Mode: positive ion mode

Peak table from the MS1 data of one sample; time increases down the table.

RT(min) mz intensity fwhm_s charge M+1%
6.16 276.654 7.2e3 4 2 29
6.16 268.660 7.2e3 4 2 37
6.16 301.638 4.5e3 3 2 41
6.16 564.309 3.4e3 3 1 46
6.16 424.338 3.2e3 3 - -
6.17 184.072 1.5e4 3 - -
6.17 309.624 1.2e4 3 1 14
6.17 240.099 7.7e3 4 - -
6.17 597.278 7.2e3 3 1 32
6.17 310.130 4.0e3 2 2 39
6.17 515.313 3.9e3 3 2 52
6.17 564.316 3.3e3 3 1 47
6.17 295.192 3.2e3 3 - -
6.17 534.297 6.9e3 4 1 31
6.17 603.296 5.2e3 3 1 39
6.17 336.220 5.2e3 3 - -
6.17 459.245 3.5e3 3 - -
6.17 493.793 3.3e3 4 - -
6.18 301.079 3.7e3 3 - -
6.18 237.002 3.9e3 2 - -
6.18 149.082 3.0e3 31 - -
6.19 303.232 3.3e3 3 - -
6.20 81.521 1.9e4 155 - -
6.20 259.631 5.9e3 2 - -
6.20 236.999 4.0e3 3 - -
6.20 282.903 3.1e3 8 - -
6.21 332.328 6.3e3 3 1 27
6.21 256.954 3.0e3 16 - -
6.21 332.332 6.8e3 3 - -
6.21 301.074 3.9e3 48 - -
6.22 246.125 1.9e4 20 - -
6.22 340.295 3.9e3 5 - -
6.22 370.355 3.0e3 27 - -
6.22 371.264 6.4e3 18 - -
6.23 337.275 3.9e3 4 1 23
6.23 475.278 2.0e4 31 - -
6.23 169.026 5.9e3 56 - -
6.23 399.769 5.3e3 22 2 45
6.23 502.292 4.5e3 5 - -
6.24 504.307 1.2e4 3 1 23
